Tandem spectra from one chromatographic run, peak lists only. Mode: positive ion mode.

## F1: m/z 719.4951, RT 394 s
719.4895 100
577.5144 15
717.4974 15
424.9491 9
677.4543 9
101.0705 8
202.9769 8
617.1643 7
190.1036 7
304.9448 7
384.8686 7
442.7588 7
677.4879 7
184.0805 6
638.8638 6
357.2336 6
577.3368 6
578.4692 6
658.4153 6
505.0857 5
601.0161 5
472.3015 5
705.2328 5
247.0995 5
361.0495 5
557.1372 5
707.7792 5
255.2077 4
435.1352 4
578.5290 4
590.0525 4
685.9991 4
717.5495 4

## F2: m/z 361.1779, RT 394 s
361.1794 100
342.2671 10
203.8421 7
199.0625 7
85.1000 6
224.1216 5
137.1321 5
233.1352 5

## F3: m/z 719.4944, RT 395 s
719.4942 100
184.0737 10
230.0564 9
589.6387 7
247.1704 6
181.1083 6
205.0838 5
528.1865 5
617.5231 5
606.0457 5
717.4631 5
124.9996 5
207.0680 5
577.5076 5
652.1514 5
101.0982 4
261.1255 4
311.0644 4
715.5519 4
614.9023 4
425.3584 4
573.2065 4
716.2431 4
418.0234 4
536.3694 4
168.0385 4
377.0644 4
662.9482 3
716.6873 3

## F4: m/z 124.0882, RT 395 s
124.0858 100
107.0618 7
117.9538 4

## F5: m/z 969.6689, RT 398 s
969.6772 100
117.0926 12
545.3024 11
174.9795 10
173.1348 9
399.2513 7
235.0340 7
431.2668 6
262.1175 6
625.9249 6
823.0391 5
965.6865 5
429.2834 5
437.2780 5
966.2032 5
344.1816 5
409.2252 5
651.4228 5
667.4208 5
692.4715 5
408.3066 5
485.3310 5
677.4452 5
966.7102 5
421.1841 4
671.1088 4
291.0821 4
424.3265 4
537.3661 4
835.5328 4
247.1677 4
672.3979 4
685.0229 4
953.5881 4

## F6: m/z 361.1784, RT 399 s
361.1769 100
195.1232 10
327.2750 10
232.1792 8
251.2188 7
342.2507 6
156.1026 6
323.2347 6
359.3680 5
307.0363 5
247.1314 5
348.2070 4
90.9705 4
127.0386 4
133.0297 4
285.1816 4
323.1789 4
107.0129 4
246.8466 4
265.2540 4
312.2436 4
84.0392 3
121.0966 3

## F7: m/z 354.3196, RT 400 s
331.2993 100
313.2873 29
354.3175 25
131.0894 19
332.3018 16
93.0401 10
111.1199 9
145.1149 8
283.2549 8
349.3115 8
157.1019 7
101.0399 7
75.0230 6
161.0990 6
308.8954 6
336.3074 6
143.0876 6
338.3471 6
80.9496 6
289.2515 6
333.3028 6
327.1831 5
147.0807 4

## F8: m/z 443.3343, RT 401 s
443.3386 100
387.2301 11
142.9436 10
177.1617 9
441.2966 8
441.4057 8
359.2363 8
142.0950 8
353.2829 7
86.0993 7
441.0689 7
197.1197 6
357.2915 6
217.1510 6
397.9453 6
400.9521 5

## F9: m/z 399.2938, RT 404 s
379.3083 100
213.1559 51
380.3087 49
115.9678 44
364.3418 44
342.1659 40
365.3038 40
313.8357 39
341.1160 39
126.0317 37
203.0855 35
206.8959 33
282.8118 33
341.1542 33
356.9926 32
360.2018 32
397.2809 32
143.0133 30
397.2549 28

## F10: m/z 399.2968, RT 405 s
299.1480 100
165.0915 83
335.9834 83
355.2159 83
342.2619 71
244.1030 64
334.3036 62
357.1448 62
397.4563 62
133.0830 60
204.9172 52
273.1589 52
397.2901 52
173.1003 50
199.0620 48
300.1632 48
379.3052 45
117.9591 43
343.2281 43
378.9911 43
209.1375 40
367.2404 38

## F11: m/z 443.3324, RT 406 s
443.3363 100
136.0544 5
214.1278 5
421.8831 5
344.0670 4
196.9726 4
227.1987 4
277.2129 3
441.2832 3
175.0918 3
315.1983 3
327.0887 2
428.8416 2

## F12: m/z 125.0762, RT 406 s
125.0754 100
84.0428 32
83.0609 19

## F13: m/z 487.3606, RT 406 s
487.3653 100
142.0192 9
286.9827 9
321.2729 7
186.9989 7
307.8702 7
98.9867 6
325.1853 5
234.0291 5
85.0630 5
471.3196 5

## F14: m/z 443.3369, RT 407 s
443.3358 100
198.1577 5
223.1131 5
441.1255 4
327.2500 4
121.1016 4
310.2377 2

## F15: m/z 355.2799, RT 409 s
355.2808 100
331.3018 42
313.2929 17
332.3109 8
350.3232 7
99.0590 7
353.3018 7
157.1069 6
114.0749 6
142.9396 6
313.2224 6
85.0991 6
161.1104 6
271.2463 6
294.1855 5
75.0269 5
79.0202 5
302.0781 5
257.1331 5
131.0867 4
311.2841 4
332.2684 4
83.0875 4
173.9778 4
77.0082 4
117.0728 4
147.0655 4
171.1162 4
191.1174 4
127.0944 4
147.0851 4
145.1030 4
163.1172 4

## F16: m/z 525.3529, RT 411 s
525.3519 100
186.1243 40
117.0881 16
509.3895 14
447.2836 13
313.2147 11
457.7170 10
283.1788 10
245.1139 10
337.0815 9
197.1094 9
286.9870 9
133.0865 8
295.1837 8
189.1168 8
522.5967 8
181.1027 7
329.2049 7
287.9727 7
177.0255 7
309.1125 7
99.0786 7
239.2005 7
311.3071 7
496.8315 7
510.3968 7
520.0067 7
175.1337 6
215.1496 6
466.2533 6
274.1659 6
381.1758 6
523.2917 6
177.1091 6
195.1259 6
242.2805 5

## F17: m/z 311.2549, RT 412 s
311.2557 100
309.1278 20
264.2397 10
76.0377 10
107.0834 9
262.9883 9
141.1109 8
279.2405 8
270.2796 7
294.8724 7
182.0483 6
161.1330 6

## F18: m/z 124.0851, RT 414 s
124.0873 100
83.0636 4

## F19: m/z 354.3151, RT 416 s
331.3066 100
313.2900 19
349.3061 19
118.0714 17
131.0882 16
135.0853 13
99.0633 12
149.1000 12
310.3003 12
332.3070 12
134.0692 10
78.0102 9
81.0114 8
144.0880 8
295.2711 8
325.2552 8
129.0750 8
163.1166 8
285.2491 7
314.2977 7
349.7660 6
310.3431 6
85.0490 6
314.2666 6
111.0672 5
115.0744 5
333.2989 5
83.0831 5
147.0854 5
350.3198 5
117.0731 5
121.0671 5
123.0593 5

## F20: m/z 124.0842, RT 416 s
124.0876 100
83.0602 3
84.0574 3
96.0565 2
107.0528 2

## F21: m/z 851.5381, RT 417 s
851.5300 100
728.8527 8
785.7793 8
847.5826 7
694.0042 7
617.2213 7
805.5549 7
166.0905 6
320.2214 6
385.6794 6
438.2525 6
805.5266 6
805.7206 6
814.9006 6
382.1167 5
645.0130 5
378.2686 5
680.4932 5
848.6540 5
849.2739 5
343.1388 4
412.2247 4
575.5079 4
765.3221 4
283.1362 4
483.3190 4
539.7816 4
808.0085 4
849.5609 4
202.0799 4
393.1500 4
560.9219 4
723.6821 4
849.4072 4
322.1592 4
747.4771 4

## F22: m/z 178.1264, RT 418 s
178.1234 100
119.0470 22
91.0532 14
156.9587 8
149.1105 8
175.1182 5
148.0862 4

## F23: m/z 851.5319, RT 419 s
851.5364 100
805.5153 12
848.5802 11
778.5746 10
103.0707 9
113.0593 9
358.3430 8
799.7536 8
805.5544 8
184.0726 8
431.3275 8
214.8927 8
740.9064 8
189.0583 7
310.8707 7
400.8430 7
849.5399 7
140.9583 6
686.9973 6
613.6131 6
88.0461 6
667.0540 6
609.3953 6
499.3260 5
555.1624 5
628.9831 5
723.7089 5
760.5340 5
189.0971 5
638.0613 5
806.5249 4
807.1595 4
811.0891 4

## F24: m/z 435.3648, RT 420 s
98.9836 100
116.9936 10
135.0036 7
103.0535 6
128.0605 5
133.0830 5
421.3548 5
323.1629 5
185.1319 4
301.8519 4
312.1709 4
339.3134 4

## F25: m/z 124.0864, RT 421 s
124.0861 100
83.0590 3

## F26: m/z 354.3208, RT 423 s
331.3027 100
313.2888 34
131.0902 20
332.3043 18
113.0799 16
123.0624 15
295.2901 14
314.2927 14
150.1383 11
130.9580 10
97.0991 10
148.0879 10
334.3079 9
95.0152 9
101.0376 9
350.3089 9
120.0507 9
103.0572 8
111.0596 8
75.0282 8
111.1155 7
145.0972 7
230.1386 7
163.1131 7
119.0825 6
335.2592 6
132.0927 6
144.0948 6
289.2561 6
147.0762 6
161.1358 6
333.7279 5
349.3191 5
175.1071 5
251.2739 5

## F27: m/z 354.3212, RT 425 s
331.3041 100
332.3034 45
313.2935 29
295.2771 22
329.2780 20
131.0894 19
314.2919 18
85.0458 17
93.0361 17
111.0611 14
117.0740 14
333.2974 14
77.0035 12
313.2576 12
99.0623 12
338.3455 11
129.0721 10
349.3203 9
159.0446 9
283.1774 9
175.1272 8
111.1157 8
249.2593 7
75.0285 7
95.0165 7
147.0811 7
165.0939 7
350.3169 6
97.1022 6
162.0487 6
314.1704 6
177.1567 6
79.0019 5
335.2912 5

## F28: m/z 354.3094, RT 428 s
331.3029 100
354.3122 56
332.3039 29
313.2898 26
117.0739 21
314.2983 17
223.0992 14
99.0632 12
113.0762 12
333.3050 12
125.1348 11
93.0362 10
112.0704 9
77.0047 9
330.8939 9
352.3507 9
163.1325 8
241.2333 8
161.1031 8
184.0706 8
255.1356 8
133.0687 7
79.0210 7
107.0514 7
148.0871 7
124.0824 7
200.9961 7
330.8337 7
131.0633 6
143.0841 6
223.1763 6
257.2228 6
331.9668 6
350.1430 6
145.1044 6
283.2395 5

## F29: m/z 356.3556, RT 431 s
338.3423 100
339.3419 31
331.3026 29
131.0874 17
354.3181 17
313.2918 16
321.3118 15
332.3067 10
83.0821 8
97.1001 6
303.3070 6
322.3114 6
282.2783 5
75.0267 5
295.2852 5
333.3057 4
111.0642 4
354.2848 4
123.1214 4
95.0877 3
268.2633 3
113.0767 3
135.0897 3
177.1656 3
90.0555 3
303.8744 3
233.2125 3
303.3298 3
340.3464 3
91.0534 3
145.1048 3
188.1269 3
100.0732 3
114.1265 3
167.1409 3
227.2249 3

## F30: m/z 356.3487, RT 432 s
338.3409 100
331.3026 42
339.3407 34
354.3199 18
313.2942 15
332.3062 14
163.1510 9
321.3141 9
117.0728 8
109.0999 8
139.1088 7
340.3576 7
310.3150 6
177.1620 6
333.2893 6
77.0055 6
314.2848 5
354.2653 5
212.2035 5
97.0984 5
85.0636 4
240.2296 4
237.2214 4
338.2679 4
247.2435 4
113.0263 3
123.1196 3
145.1081 3
285.2584 3
95.0195 3
95.0848 3
142.1223 3
174.1329 3
303.3091 3
304.3136 3
107.0566 3

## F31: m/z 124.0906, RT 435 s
83.0619 100

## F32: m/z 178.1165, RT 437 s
130.9662 100
136.0892 72
119.0487 63
120.0552 51

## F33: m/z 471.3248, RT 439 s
236.9631 100
468.2981 97
251.0252 94
469.2016 79
239.0880 70
170.0312 64
332.2402 64
434.8735 58
147.0531 55
468.3501 55
469.3431 55
189.0063 49
334.2456 49

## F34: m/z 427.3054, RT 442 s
427.3003 100
408.3835 10
425.1911 9
371.1633 8
177.1169 7
425.4897 7
123.0809 6
424.4739 6
301.1382 5
369.2350 5
385.2745 5
425.2816 5
264.8631 5
211.0430 4
227.2360 4

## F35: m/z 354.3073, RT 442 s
331.3015 100
313.2943 23
131.0877 17
332.3087 17
77.0052 16
314.2977 14
147.0850 14
95.0136 13
117.0783 13
349.3155 12
121.0694 8
127.0943 7
274.2390 7
230.2023 7
352.2709 7
315.1454 6
203.0854 6
89.0455 5
331.2498 5
99.0620 5
100.0645 5
218.8667 5
295.2701 5
332.2566 5
297.1261 5
350.3176 5
75.0238 5
334.1231 5
338.3579 5
261.2264 4
329.7130 4
337.3055 4
159.0616 4
184.1746 4
103.0720 4
192.1641 4

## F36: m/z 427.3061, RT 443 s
427.3031 100
408.3841 10
239.2350 6
166.1293 6
95.0496 5
271.2484 5
227.2188 5
315.1219 4
425.2911 4
184.1342 4
425.3649 3
185.0285 3

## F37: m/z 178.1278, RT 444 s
119.0464 100

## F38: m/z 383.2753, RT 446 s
383.2776 100
175.1447 10
77.0045 10
219.2116 8
342.3288 7
354.3390 6
361.8764 6
233.1796 6
191.0841 5
323.1030 5

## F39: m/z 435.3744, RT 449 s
98.9839 100
267.1683 16
146.9837 9
103.0469 8
180.0045 7
167.0342 6
335.1315 6
427.2137 5
433.2227 5
131.9767 5
202.9763 5
111.9607 4
433.1659 4

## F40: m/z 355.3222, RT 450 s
331.3011 100
332.3122 20
295.2829 15
77.0055 14
313.2936 14
355.3204 13
131.0878 11
349.3149 9
189.1731 9
113.0789 8
245.2252 7
309.7419 7
223.1864 7
147.0847 6
297.3014 6
353.1703 6
97.0470 5
311.2735 5
332.2843 5
121.0590 5
145.1086 5
272.8758 5
325.1364 5
222.8377 5
308.8387 5
315.2994 5
99.0644 4
231.1384 4
85.1009 4
89.0396 4
117.0758 4
149.0977 4
164.1092 4
299.2213 4
311.8797 4
313.1787 4

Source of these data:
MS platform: maXis
Study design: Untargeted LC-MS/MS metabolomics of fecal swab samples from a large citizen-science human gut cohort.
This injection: run type: blank
Dataset: AmericanGut3K dataset
Keywords: Fecal
